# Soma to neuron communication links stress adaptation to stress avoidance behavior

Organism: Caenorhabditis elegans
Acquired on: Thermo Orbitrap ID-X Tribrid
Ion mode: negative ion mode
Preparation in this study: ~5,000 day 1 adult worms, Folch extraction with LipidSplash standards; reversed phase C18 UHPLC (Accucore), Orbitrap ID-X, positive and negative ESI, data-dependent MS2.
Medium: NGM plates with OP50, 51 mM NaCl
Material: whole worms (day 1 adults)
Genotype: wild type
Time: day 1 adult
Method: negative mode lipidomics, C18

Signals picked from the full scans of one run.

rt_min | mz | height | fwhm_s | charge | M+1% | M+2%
16.87 | 485.2387 | 5.9e4 | 17 | - | - | -
16.87 | 441.2853 | 5.7e4 | 20 | - | - | -
16.87 | 385.2957 | 5.6e4 | 21 | - | - | -
16.87 | 360.1741 | 5.4e4 | 21 | - | - | -
16.87 | 411.3113 | 5.3e4 | 35 | - | - | -
16.89 | 796.5850 | 4.3e5 | 6 | 1 | 51 | -
16.89 | 957.6860 | 3.0e5 | 11 | 1 | 50 | -
16.89 | 313.1655 | 1.6e5 | 35 | - | - | -
16.89 | 449.2388 | 9.7e4 | 32 | - | - | -
16.89 | 283.2277 | 9.1e4 | 33 | - | - | -
16.89 | 373.2229 | 8.5e4 | 32 | - | - | -
16.89 | 427.3061 | 8.0e4 | 461 | - | - | -
16.89 | 912.6688 | 8.0e4 | 6 | 1 | 66 | -
16.89 | 285.0979 | 7.7e4 | 29 | - | - | -
16.89 | 315.1085 | 7.6e4 | 23 | - | - | -
16.89 | 325.2383 | 7.3e4 | 30 | - | - | -
16.89 | 389.2907 | 7.0e4 | 29 | - | - | -
16.89 | 390.1847 | 6.1e4 | 23 | - | - | -
16.89 | 441.3217 | 6.1e4 | 26 | - | - | -
16.89 | 432.9531 | 5.7e4 | 23 | - | - | -
16.89 | 515.3222 | 5.5e4 | 26 | - | - | -
16.89 | 894.5808 | 5.4e4 | 11 | - | - | -
16.89 | 561.2912 | 5.2e4 | 32 | - | - | -
16.92 | 801.6478 | 1.7e5 | 8 | 1 | 42 | -
16.92 | 866.5882 | 1.5e5 | 5 | - | - | -
16.92 | 878.6599 | 9.8e4 | 12 | - | - | -
16.92 | 260.1218 | 8.2e4 | 30 | - | - | -
16.92 | 503.2494 | 7.8e4 | 32 | - | - | -
16.92 | 355.2850 | 7.0e4 | 30 | - | - | -
16.92 | 466.3101 | 7.0e4 | 26 | - | - | -
16.92 | 289.1655 | 6.4e4 | 27 | - | - | -
16.92 | 399.2748 | 6.3e4 | 17 | - | - | -
16.92 | 334.1586 | 5.6e4 | 24 | - | - | -
16.94 | 746.5699 | 4.0e5 | 6 | 1 | 47 | -
16.94 | 893.6673 | 2.6e5 | 6 | - | - | -
16.94 | 782.6058 | 1.9e5 | 6 | 1 | 51 | -
16.94 | 866.6478 | 1.9e5 | 6 | - | - | -
16.94 | 882.6580 | 1.7e5 | 8 | 1 | 65 | -
16.94 | 407.1919 | 1.3e5 | 251 | - | - | -
16.94 | 694.5259 | 1.2e5 | 8 | - | - | -
16.94 | 369.2643 | 6.6e4 | 32 | - | - | -
16.94 | 347.1343 | 6.6e4 | 26 | - | - | -
16.94 | 447.2596 | 6.4e4 | 24 | - | - | -
16.94 | 465.2339 | 6.2e4 | 17 | - | - | -
16.94 | 256.1998 | 5.6e4 | 18 | - | - | -
16.97 | 794.6084 | 2.3e5 | 6 | - | - | -
16.97 | 972.6950 | 2.2e5 | 6 | 1 | 68 | -
16.97 | 664.5879 | 1.1e5 | 6 | - | - | -
16.97 | 319.1397 | 9.1e4 | 32 | - | - | -
16.97 | 332.1431 | 6.0e4 | 30 | - | - | -
16.99 | 658.5543 | 2.3e5 | 8 | - | - | -
16.99 | 798.5624 | 1.6e5 | 8 | 1 | 51 | -
17.02 | 822.6008 | 5.2e5 | 8 | 1 | 60 | -
17.02 | 838.5930 | 4.0e5 | 8 | 1 | 54 | -
17.02 | 613.5046 | 1.5e5 | 6 | - | - | -
17.02 | 655.5071 | 1.3e5 | 8 | - | - | -
17.02 | 656.5104 | 1.0e5 | 8 | - | - | -
17.02 | 989.7124 | 7.6e4 | 6 | - | - | -
17.04 | 583.5669 | 4.1e5 | 8 | 1 | 50 | -
17.04 | 757.6184 | 3.4e5 | 6 | 1 | 58 | -
17.04 | 995.7264 | 1.3e5 | 8 | 1 | 53 | -
17.04 | 475.2180 | 6.9e4 | 24 | - | - | -
17.04 | 683.5294 | 6.6e4 | 8 | - | - | -
17.04 | 403.1605 | 5.7e4 | 32 | - | - | -
17.04 | 314.0098 | 5.5e4 | 9 | - | - | -
17.07 | 798.6007 | 2.1e5 | 6 | 1 | 52 | -
17.07 | 643.5629 | 1.3e5 | 6 | - | - | -
17.07 | 846.6573 | 1.2e5 | 8 | 1 | 50 | -
17.07 | 337.2359 | 6.3e4 | 12 | - | - | -
17.07 | 463.3278 | 5.4e4 | 30 | - | - | -
17.09 | 717.5987 | 1.4e5 | 6 | - | - | -
17.09 | 627.5203 | 9.3e4 | 6 | - | - | -
17.09 | 365.2670 | 8.9e4 | 15 | - | - | -
17.09 | 318.1638 | 6.5e4 | 18 | - | - | -
17.09 | 719.4650 | 5.2e4 | 32 | - | - | -
17.12 | 423.4203 | 5.0e5 | 6 | - | - | -
17.12 | 741.5672 | 2.8e5 | 6 | - | - | -
17.12 | 834.6006 | 1.7e5 | 6 | - | - | -
17.12 | 769.5939 | 9.5e4 | 6 | - | - | -
17.14 | 708.6142 | 4.8e5 | 8 | 1 | 49 | -
17.14 | 670.5988 | 4.6e5 | 8 | 1 | 47 | -
17.14 | 854.5880 | 3.9e5 | 5 | - | - | -
17.14 | 746.5696 | 2.4e5 | 8 | - | - | -
17.14 | 648.5928 | 1.5e5 | 6 | - | - | -
17.17 | 812.6593 | 4.2e5 | 6 | - | - | -
17.17 | 824.5777 | 4.1e5 | 8 | 1 | 47 | -
17.17 | 628.5431 | 2.1e5 | 9 | - | - | -
17.17 | 714.6055 | 1.8e5 | 9 | - | - | -
17.20 | 592.5653 | 5.8e5 | 6 | 1 | 31 | -
17.20 | 810.6011 | 4.2e5 | 6 | 1 | 56 | -
17.20 | 1396.1705 | 3.8e5 | 8 | 1 | 92 | 59
17.20 | 900.6682 | 3.6e5 | 9 | 1 | 54 | -
17.20 | 1342.1584 | 2.9e5 | 6 | - | - | -
17.20 | 638.5726 | 1.8e5 | 8 | - | - | -
17.20 | 311.2953 | 9.7e4 | 49 | - | - | -
17.20 | 738.6239 | 8.1e4 | 14 | - | - | -
17.22 | 796.6293 | 4.9e5 | 11 | 1 | 44 | -
17.22 | 1276.1734 | 4.8e5 | 6 | - | - | -
17.22 | 698.5930 | 4.4e5 | 9 | 1 | 41 | -
17.22 | 665.5830 | 3.6e5 | 8 | 1 | 38 | -
17.22 | 705.5668 | 3.5e5 | 11 | 1 | 47 | -
17.22 | 714.5871 | 3.4e5 | 9 | 1 | 46 | -
17.22 | 683.6332 | 3.1e5 | 6 | - | - | -
17.22 | 1278.1810 | 2.5e5 | 6 | - | - | -
17.22 | 847.6893 | 2.5e5 | 11 | 1 | 66 | -
17.22 | 1284.1426 | 2.0e5 | 6 | - | - | -
17.22 | 780.5651 | 2.0e5 | 8 | 1 | 60 | -
17.22 | 862.6565 | 1.9e5 | 11 | 1 | 83 | -
17.22 | 824.6606 | 1.9e5 | 5 | - | - | -
17.22 | 712.6089 | 1.9e5 | 9 | - | - | -
17.22 | 750.5865 | 1.3e5 | 8 | - | - | -
17.22 | 765.5831 | 1.2e5 | 6 | - | - | -
17.22 | 726.5889 | 1.0e5 | 6 | - | - | -
17.22 | 762.5915 | 1.0e5 | 8 | - | - | -
17.25 | 772.5368 | 5.2e5 | 8 | 1 | 40 | -
17.25 | 906.8476 | 4.1e5 | 8 | 1 | 55 | -
17.25 | 782.6504 | 3.5e5 | 9 | 1 | 66 | -
17.25 | 599.5254 | 3.0e5 | 6 | - | - | -
17.25 | 878.8165 | 2.9e5 | 8 | 1 | 56 | -
17.25 | 710.5931 | 2.6e5 | 8 | - | - | -
17.25 | 754.6189 | 2.6e5 | 6 | - | - | -
17.25 | 740.6042 | 2.6e5 | 9 | - | - | -
17.25 | 1282.1387 | 2.4e5 | 6 | - | - | -
17.25 | 711.5891 | 2.4e5 | 15 | 1 | 34 | -
17.25 | 706.6098 | 2.4e5 | 9 | - | - | -
17.25 | 780.6349 | 1.9e5 | 8 | - | - | -
17.25 | 752.6398 | 1.9e5 | 8 | - | - | -
17.25 | 838.6762 | 1.9e5 | 8 | - | - | -
17.25 | 791.5365 | 1.8e5 | 8 | - | - | -
17.25 | 696.5770 | 1.6e5 | 8 | - | - | -
17.25 | 713.6124 | 1.5e5 | 8 | - | - | -
17.25 | 810.6459 | 1.1e5 | 9 | 1 | 73 | -
17.25 | 750.6243 | 1.1e5 | 8 | - | - | -
17.25 | 641.0898 | 1.1e5 | 23 | - | - | -
17.25 | 831.6570 | 9.9e4 | 9 | - | - | -
17.25 | 822.6814 | 9.6e4 | 8 | - | - | -
17.25 | 868.6871 | 9.3e4 | 8 | - | - | -
17.27 | 877.7000 | 2.5e5 | 6 | - | - | -
17.30 | 742.6187 | 1.3e5 | 12 | 1 | 63 | -
17.30 | 823.6044 | 1.2e5 | 5 | - | - | -
17.32 | 690.5800 | 4.1e5 | 8 | 1 | 45 | -
17.32 | 513.4885 | 3.2e5 | 6 | - | - | -
17.32 | 941.6921 | 3.0e5 | 6 | - | - | -
17.32 | 379.1970 | 1.0e5 | 64 | - | - | -
17.32 | 828.6564 | 8.1e4 | 8 | - | - | -
17.32 | 533.2600 | 6.1e4 | 23 | - | - | -
17.32 | 339.1445 | 6.0e4 | 180 | - | - | -
17.32 | 397.1864 | 5.9e4 | 30 | - | - | -
17.32 | 316.1481 | 5.8e4 | 20 | - | - | -
17.32 | 771.6090 | 5.5e4 | 6 | - | - | -
17.35 | 814.5859 | 4.2e5 | 8 | 1 | 61 | -
17.35 | 648.5925 | 1.8e5 | 8 | - | - | -
17.35 | 744.6348 | 1.3e5 | 14 | - | - | -
17.35 | 363.2021 | 1.1e5 | 59 | - | - | -
17.35 | 377.1813 | 1.1e5 | 26 | - | - | -
17.35 | 381.3371 | 9.2e4 | 56 | - | - | -
17.35 | 267.1237 | 9.0e4 | 27 | - | - | -
17.35 | 817.6551 | 8.4e4 | 12 | 1 | 64 | -
17.35 | 449.2025 | 8.3e4 | 163 | - | - | -
17.35 | 347.1344 | 7.4e4 | 155 | - | - | -
17.35 | 501.3067 | 6.4e4 | 55 | - | - | -
17.35 | 359.1344 | 6.4e4 | 53 | - | - | -
17.35 | 277.1292 | 6.1e4 | 30 | - | - | -
17.35 | 463.3277 | 6.1e4 | 26 | - | - | -
17.35 | 418.2160 | 5.6e4 | 27 | - | - | -
17.35 | 332.1431 | 5.4e4 | 23 | - | - | -
17.35 | 471.2233 | 5.1e4 | 26 | - | - | -
17.35 | 411.3113 | 5.1e4 | 20 | - | - | -
17.37 | 768.5918 | 5.2e5 | 8 | 1 | 51 | -
17.37 | 666.6039 | 4.2e5 | 6 | - | - | -
17.37 | 934.6976 | 4.0e5 | 8 | 1 | 52 | -
17.37 | 752.5977 | 2.3e5 | 6 | 1 | 73 | -
17.37 | 371.1707 | 1.2e5 | 58 | - | - | -
17.37 | 459.2596 | 1.1e5 | 47 | - | - | -
17.37 | 417.2490 | 9.2e4 | 114 | - | - | -
17.37 | 475.2181 | 7.8e4 | 96 | - | - | -
17.37 | 395.1919 | 7.1e4 | 55 | - | - | -
17.37 | 491.2858 | 6.9e4 | 24 | - | - | -
17.37 | 419.2646 | 6.6e4 | 27 | - | - | -
17.37 | 501.2339 | 6.2e4 | 24 | - | - | -
17.37 | 297.2070 | 6.0e4 | 24 | - | - | -
17.37 | 385.1500 | 5.7e4 | 26 | - | - | -
17.37 | 485.2388 | 5.6e4 | 21 | - | - | -
17.37 | 425.3269 | 5.1e4 | 46 | - | - | -
17.37 | 295.2277 | 5.1e4 | 26 | - | - | -
17.40 | 680.5826 | 4.4e5 | 6 | 1 | 43 | -
17.40 | 827.5974 | 1.5e5 | 8 | - | - | -
17.40 | 620.5621 | 1.1e5 | 6 | - | - | -
17.40 | 489.2700 | 1.0e5 | 35 | - | - | -
17.40 | 341.1602 | 9.4e4 | 184 | - | - | -
17.40 | 421.2075 | 9.2e4 | 140 | - | - | -
17.40 | 505.2651 | 8.0e4 | 27 | - | - | -
17.40 | 854.5878 | 8.0e4 | 11 | 1 | 53 | -
17.40 | 1001.7384 | 7.8e4 | 6 | - | - | -
17.40 | 373.1500 | 7.8e4 | 56 | - | - | -
17.40 | 435.2596 | 6.1e4 | 21 | - | - | -
17.40 | 369.1552 | 5.7e4 | 55 | - | - | -
17.40 | 257.1756 | 5.6e4 | 20 | - | - | -
17.40 | 575.3069 | 5.2e4 | 24 | - | - | -
17.42 | 824.5776 | 1.9e5 | 8 | - | - | -
17.42 | 431.2283 | 1.9e5 | 113 | - | - | -
17.42 | 535.2758 | 1.1e5 | 56 | - | - | -
17.42 | 473.2832 | 1.1e5 | 26 | - | - | -
17.42 | 489.2339 | 9.8e4 | 50 | - | - | -
17.42 | 493.2651 | 9.0e4 | 27 | - | - | -
17.42 | 311.1863 | 9.0e4 | 34 | - | - | -
17.42 | 517.2651 | 8.7e4 | 55 | - | - | -
17.42 | 533.2965 | 8.5e4 | 58 | - | - | -
17.42 | 327.2175 | 7.8e4 | 26 | - | - | -
17.42 | 509.2600 | 6.7e4 | 21 | - | - | -
17.42 | 355.1396 | 6.3e4 | 23 | - | - | -
17.42 | 413.3269 | 6.1e4 | 18 | - | - | -
17.42 | 383.1708 | 5.7e4 | 47 | - | - | -
17.42 | 358.1948 | 5.5e4 | 21 | - | - | -
17.42 | 427.3061 | 5.3e4 | 24 | - | - | -
17.42 | 355.2488 | 5.2e4 | 21 | - | - | -
17.45 | 749.5867 | 4.9e5 | 6 | 1 | 68 | -
17.45 | 971.7022 | 1.9e5 | 9 | 1 | 69 | -
17.45 | 385.1864 | 1.0e5 | 58 | - | - | -
17.45 | 301.2019 | 9.3e4 | 58 | - | - | -
17.45 | 319.1397 | 9.0e4 | 90 | - | - | -
17.45 | 870.6659 | 8.4e4 | 8 | - | - | -
17.45 | 413.1814 | 7.9e4 | 56 | - | - | -
17.45 | 399.2384 | 7.7e4 | 58 | - | - | -
17.45 | 383.2799 | 7.6e4 | 53 | - | - | -
17.45 | 461.2752 | 7.2e4 | 56 | - | - | -
17.45 | 385.2592 | 6.4e4 | 52 | - | - | -
17.45 | 289.1656 | 6.4e4 | 26 | - | - | -
17.45 | 443.2283 | 6.3e4 | 58 | - | - | -
17.45 | 343.2486 | 5.5e4 | 58 | - | - | -
17.45 | 401.2541 | 5.4e4 | 26 | - | - | -
17.47 | 273.1342 | 3.4e5 | 30 | - | - | -
17.47 | 880.6036 | 2.5e5 | 8 | - | - | -
17.47 | 641.5358 | 1.1e5 | 8 | - | - | -
17.47 | 271.1913 | 1.1e5 | 203 | - | - | -
17.47 | 433.2439 | 9.7e4 | 58 | - | - | -
17.47 | 259.0821 | 8.9e4 | 58 | - | - | -
17.47 | 926.6845 | 8.8e4 | 6 | - | - | -
17.47 | 285.0979 | 8.4e4 | 134 | - | - | -
17.47 | 303.1084 | 8.1e4 | 27 | - | - | -
17.47 | 892.6763 | 7.2e4 | 6 | - | - | -
17.47 | 503.2496 | 6.9e4 | 27 | - | - | -
17.47 | 517.3016 | 6.9e4 | 26 | - | - | -
17.47 | 355.2851 | 6.6e4 | 56 | - | - | -
17.47 | 432.9533 | 6.4e4 | 21 | - | - | -
17.47 | 369.2827 | 6.1e4 | 24 | - | - | -
17.47 | 371.2436 | 5.6e4 | 26 | - | - | -
17.47 | 390.1847 | 5.4e4 | 17 | - | - | -
17.47 | 347.2072 | 5.3e4 | 46 | - | - | -
17.50 | 760.5853 | 5.4e5 | 8 | 1 | 48 | -
17.50 | 313.1656 | 1.4e5 | 30 | - | - | -
17.50 | 361.1500 | 9.6e4 | 171 | - | - | -
17.50 | 327.1812 | 9.3e4 | 87 | - | - | -
17.50 | 457.2440 | 8.4e4 | 59 | - | - | -
17.50 | 719.4652 | 6.7e4 | 58 | - | - | -
17.50 | 261.1341 | 6.3e4 | 27 | - | - | -
17.50 | 475.2908 | 5.9e4 | 55 | - | - | -
17.50 | 311.2591 | 5.6e4 | 29 | - | - | -
17.50 | 271.0822 | 5.3e4 | 26 | - | - | -
17.53 | 844.6867 | 3.5e5 | 6 | 1 | 46 | -
17.53 | 757.6220 | 2.4e5 | 6 | - | - | -
17.53 | 986.7110 | 1.5e5 | 8 | 1 | 65 | -
17.53 | 682.5260 | 1.0e5 | 18 | - | - | -
17.53 | 473.2744 | 7.6e4 | 58 | - | - | -
17.53 | 255.1600 | 6.5e4 | 26 | - | - | -
17.53 | 443.1919 | 5.3e4 | 26 | - | - | -
17.55 | 730.5472 | 1.4e5 | 27 | - | - | -
17.55 | 473.2389 | 1.1e5 | 113 | - | - | -
17.55 | 281.1394 | 5.4e4 | 55 | - | - | -
17.55 | 515.2858 | 5.1e4 | 20 | - | - | -
17.58 | 796.5756 | 4.7e5 | 8 | - | - | -
17.58 | 750.5856 | 2.2e5 | 6 | 1 | 48 | -
17.58 | 287.1135 | 1.8e5 | 190 | - | - | -
17.58 | 783.5922 | 1.7e5 | 6 | 1 | 56 | -
17.58 | 1003.7280 | 1.4e5 | 6 | 1 | 52 | -
17.58 | 391.1969 | 1.3e5 | 183 | - | - | -
17.58 | 782.6510 | 1.0e5 | 6 | - | - | -
17.58 | 269.1030 | 8.8e4 | 56 | - | - | -
17.58 | 741.5668 | 5.2e4 | 8 | - | - | -
17.60 | 826.5934 | 5.1e5 | 6 | 1 | 57 | -
17.60 | 672.5700 | 4.5e5 | 8 | - | - | -
17.60 | 908.5963 | 8.2e4 | 8 | - | - | -
17.60 | 807.5862 | 7.8e4 | 6 | - | - | -
17.60 | 357.2279 | 7.3e4 | 27 | - | - | -
17.60 | 315.1084 | 6.7e4 | 56 | - | - | -
17.60 | 329.1968 | 5.4e4 | 27 | - | - | -
17.63 | 888.6689 | 5.2e5 | 8 | 1 | 52 | -
17.63 | 705.5671 | 5.2e5 | 8 | 1 | 45 | -
17.63 | 415.2334 | 1.4e5 | 30 | - | - | -
17.63 | 787.6321 | 1.2e5 | 6 | - | - | -
17.63 | 269.1757 | 9.1e4 | 58 | - | - | -
17.63 | 271.1550 | 8.2e4 | 56 | - | - | -
17.65 | 754.5649 | 2.7e5 | 6 | - | - | -
17.65 | 848.6166 | 1.9e5 | 6 | - | - | -
17.65 | 630.5596 | 1.7e5 | 6 | - | - | -
17.65 | 594.5823 | 1.4e5 | 6 | - | - | -
17.65 | 327.2539 | 9.2e4 | 30 | - | - | -
17.65 | 311.1498 | 8.9e4 | 56 | - | - | -
17.65 | 841.6377 | 8.5e4 | 12 | - | - | -
17.65 | 736.6075 | 8.0e4 | 8 | - | - | -
17.65 | 337.2359 | 6.8e4 | 17 | - | - | -
17.65 | 383.2072 | 5.5e4 | 47 | - | - | -
17.68 | 687.5567 | 5.0e5 | 6 | - | - | -
17.68 | 732.6183 | 3.0e5 | 6 | - | - | -
17.68 | 704.5960 | 2.9e5 | 6 | - | - | -
17.68 | 828.6015 | 2.4e5 | 6 | 1 | 60 | -
17.68 | 722.6302 | 2.0e5 | 8 | 1 | 41 | -
17.68 | 782.6090 | 1.9e5 | 6 | - | - | -
17.68 | 318.1638 | 6.2e4 | 26 | - | - | -
17.68 | 299.2226 | 5.1e4 | 26 | - | - | -
17.70 | 687.5883 | 4.2e5 | 6 | 1 | 37 | -
17.70 | 856.6873 | 3.5e5 | 8 | - | - | -
17.70 | 826.6761 | 2.8e5 | 8 | - | - | -
17.70 | 838.5930 | 2.6e5 | 8 | - | - | -
17.70 | 868.6037 | 2.4e5 | 9 | - | - | -
17.70 | 692.6195 | 1.8e5 | 6 | - | - | -
17.70 | 890.6756 | 1.0e5 | 9 | - | - | -
17.70 | 623.5726 | 9.8e4 | 49 | - | - | -
17.73 | 824.6161 | 5.5e5 | 6 | 1 | 57 | -
17.73 | 968.7006 | 1.8e5 | 6 | - | - | -
17.73 | 732.5903 | 1.8e5 | 8 | - | - | -
17.73 | 728.5594 | 7.9e4 | 36 | - | - | -
17.75 | 890.8531 | 2.8e5 | 8 | 1 | 52 | -
17.75 | 862.8219 | 1.7e5 | 6 | - | - | -
17.75 | 695.5942 | 1.3e5 | 8 | - | - | -
17.75 | 698.5910 | 1.2e5 | 8 | - | - | -
17.75 | 766.6176 | 1.2e5 | 9 | - | - | -
17.75 | 432.2317 | 7.4e4 | 23 | - | - | -
17.75 | 466.3100 | 7.2e4 | 55 | - | - | -
17.75 | 457.2804 | 7.0e4 | 55 | - | - | -
17.75 | 755.6600 | 6.8e4 | 15 | - | - | -
17.75 | 360.1742 | 6.3e4 | 46 | - | - | -
17.75 | 519.2444 | 5.9e4 | 56 | - | - | -
17.78 | 861.7055 | 5.6e5 | 9 | 1 | 59 | 20
17.78 | 904.7195 | 4.9e5 | 8 | - | - | -
17.78 | 1336.2208 | 4.3e5 | 5 | - | - | -
17.78 | 752.6402 | 3.7e5 | 8 | 1 | 60 | -
17.78 | 786.5523 | 2.7e5 | 6 | - | - | -
17.78 | 724.6093 | 2.2e5 | 6 | 1 | 50 | -
17.78 | 726.6259 | 2.2e5 | 6 | - | - | -
17.78 | 756.5429 | 2.1e5 | 8 | 1 | 56 | -
17.78 | 770.6503 | 1.5e5 | 8 | - | - | -
17.78 | 734.6272 | 1.5e5 | 12 | - | - | -
17.78 | 690.6142 | 1.2e5 | 6 | - | - | -
17.78 | 740.6406 | 1.2e5 | 11 | 1 | 53 | -
17.78 | 852.6915 | 1.1e5 | 6 | - | - | -
17.78 | 794.6506 | 1.0e5 | 6 | - | - | -
17.78 | 679.5990 | 1.0e5 | 6 | - | - | -
17.78 | 416.0216 | 7.2e4 | 46 | - | - | -
17.78 | 325.2019 | 6.6e4 | 56 | - | - | -
17.78 | 297.1706 | 5.4e4 | 56 | - | - | -
17.78 | 403.1605 | 5.3e4 | 52 | - | - | -
17.80 | 782.6505 | 4.7e5 | 8 | 1 | 55 | -
17.80 | 712.6084 | 2.1e5 | 8 | 1 | 57 | -
17.80 | 920.8633 | 1.6e5 | 6 | - | - | -
17.80 | 804.4481 | 1.6e5 | 6 | - | - | -
17.80 | 313.0782 | 1.2e5 | 8 | - | - | -
17.80 | 764.6394 | 1.2e5 | 6 | - | - | -
17.80 | 896.7177 | 1.1e5 | 9 | - | - | -
17.80 | 892.8327 | 1.1e5 | 6 | - | - | -
17.80 | 822.6825 | 8.8e4 | 6 | - | - | -
17.80 | 710.6291 | 8.3e4 | 6 | - | - | -
17.80 | 680.5825 | 7.1e4 | 14 | - | - | -
17.83 | 696.5415 | 1.5e5 | 8 | 1 | 42 | -
17.83 | 269.1393 | 1.3e5 | 199 | - | - | -
17.83 | 655.5523 | 9.7e4 | 9 | - | - | -
17.83 | 287.1863 | 9.2e4 | 58 | - | - | -
17.83 | 537.3465 | 8.9e4 | 55 | - | - | -
17.83 | 373.2228 | 8.2e4 | 56 | - | - | -
17.83 | 345.2279 | 7.9e4 | 174 | - | - | -
17.83 | 669.5228 | 7.2e4 | 8 | - | - | -
17.83 | 334.1587 | 6.9e4 | 47 | - | - | -
17.83 | 257.2396 | 5.6e4 | 47 | - | - | -
17.83 | 507.2445 | 5.2e4 | 24 | - | - | -
17.86 | 755.6394 | 3.1e5 | 6 | 1 | 77 | -
17.86 | 692.6193 | 1.5e5 | 6 | - | - | -
17.88 | 814.6768 | 4.2e5 | 6 | 1 | 61 | -
17.88 | 818.5782 | 3.7e5 | 6 | 1 | 38 | -
17.88 | 714.6248 | 3.0e5 | 6 | - | - | -
17.88 | 842.6708 | 2.2e5 | 6 | - | - | -
17.88 | 744.6352 | 1.9e5 | 6 | - | - | -
17.88 | 952.8893 | 1.7e5 | 6 | - | - | -
17.88 | 758.6500 | 1.5e5 | 6 | - | - | -
17.88 | 449.2389 | 8.3e4 | 58 | - | - | -
17.88 | 517.3014 | 7.6e4 | 24 | - | - | -
17.88 | 796.6278 | 5.8e4 | 8 | - | - | -
17.88 | 802.6768 | 5.4e4 | 6 | - | - | -
17.91 | 667.5515 | 5.6e5 | 11 | 1 | 49 | -
17.91 | 968.7002 | 3.7e5 | 8 | 1 | 65 | -
17.91 | 889.6724 | 2.3e5 | 8 | - | - | -
17.91 | 868.6034 | 2.1e5 | 9 | 1 | 69 | -
17.91 | 429.2490 | 7.9e4 | 24 | - | - | -
17.91 | 329.1968 | 5.7e4 | 24 | - | - | -
17.91 | 463.2544 | 5.6e4 | 23 | - | - | -
17.93 | 687.5565 | 5.7e5 | 6 | - | - | -
17.93 | 620.5619 | 2.4e5 | 8 | 1 | 47 | -
17.93 | 862.6532 | 1.5e5 | 8 | - | - | -
17.93 | 840.6079 | 1.2e5 | 8 | - | - | -
17.93 | 401.1814 | 9.7e4 | 56 | - | - | -
17.93 | 317.1968 | 9.1e4 | 180 | - | - | -
